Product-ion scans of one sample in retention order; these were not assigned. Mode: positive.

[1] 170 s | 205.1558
MZ | 178.1205 | 162.9788 | 179.1212 | 195.8126 | 158.9633 | 180.9845 | 97.9892 | 145.0925 | 117.0674 | 166.9952
abundance | 100 | 15 | 14 | 10 | 8 | 8 | 8 | 8 | 8 | 7

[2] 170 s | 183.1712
MZ | 156.1390 | 141.9586 | 157.1440 | 140.9960 | 97.9661 | 103.0099 | 159.9710 | 143.9615 | 143.9991 | 101.9503
abundance | 100 | 19 | 18 | 13 | 12 | 10 | 10 | 8 | 8 | 7

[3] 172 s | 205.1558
MZ | 178.1203 | 179.1237 | 162.9712 | 124.1648 | 188.0966 | 177.0949 | 196.1339 | 98.9588 | 169.0613 | 145.0157
abundance | 100 | 25 | 8 | 7 | 6 | 6 | 6 | 5 | 5 | 5

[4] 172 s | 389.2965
MZ | 205.1312 | 206.1324 | 178.1173 | 301.2743 | 368.1903 | 203.7633 | 149.0214 | 279.1556 | 286.0598 | 314.8940
abundance | 100 | 14 | 9 | 6 | 5 | 5 | 5 | 5 | 5 | 4

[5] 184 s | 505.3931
MZ | 502.4505 | 204.9296 | 388.8223 | 119.0935 | 127.0730 | 226.9463 | 350.8922 | 147.0380 | 425.8853 | 437.2154
abundance | 100 | 56 | 56 | 55 | 53 | 53 | 52 | 51 | 49 | 49

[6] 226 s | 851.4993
MZ | 437.1926 | 438.1970 | 439.1931 | 253.0447 | 288.9221 | 596.7632 | 235.0647 | 734.6198 | 261.1099 | 786.9163
abundance | 100 | 52 | 13 | 7 | 7 | 7 | 6 | 6 | 6 | 6

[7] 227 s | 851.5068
MZ | 437.1941 | 438.1949 | 439.1987 | 471.1738 | 764.7575 | 434.2918 | 556.8267 | 726.0637 | 430.1425 | 132.9870
abundance | 100 | 20 | 11 | 5 | 4 | 4 | 4 | 4 | 4 | 4

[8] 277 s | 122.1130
MZ | 103.0561 | 120.0570 | 103.9549 | 106.0715 | 107.0732
abundance | 100 | 86 | 81 | 67 | 53

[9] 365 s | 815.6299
MZ | 226.9522 | 532.7140 | 730.4371 | 411.8895 | 771.9631 | 704.2285 | 395.7955 | 665.7672 | 699.0790 | 135.0069
abundance | 100 | 70 | 63 | 59 | 59 | 58 | 55 | 55 | 53 | 52

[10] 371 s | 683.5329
MZ | 282.2859 | 437.2671 | 585.0958 | 327.9314 | 366.8920 | 683.5334 | 179.1434 | 233.0970 | 189.1932 | 305.1782
abundance | 100 | 100 | 95 | 91 | 91 | 89 | 87 | 87 | 82 | 82

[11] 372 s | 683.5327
MZ | 680.4813 | 158.9643 | 463.2647 | 147.0801 | 262.0931 | 618.8364 | 614.6854 | 472.9857 | 570.7212 | 274.8796
abundance | 100 | 88 | 84 | 82 | 82 | 81 | 79 | 77 | 77 | 75

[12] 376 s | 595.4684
MZ | 510.2600 | 509.2757 | 200.1050 | 170.0883 | 512.8613 | 228.1382 | 241.1212 | 528.8504 | 557.0661 | 230.1171
abundance | 100 | 91 | 67 | 60 | 59 | 55 | 54 | 54 | 54 | 53

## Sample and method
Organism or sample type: Cyanobacteria
Acquired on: maXis
Preparation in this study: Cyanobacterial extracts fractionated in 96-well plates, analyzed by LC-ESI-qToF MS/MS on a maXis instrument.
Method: LC-ESI-qToF MS/MS, maXis
Data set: Cyanobacteria
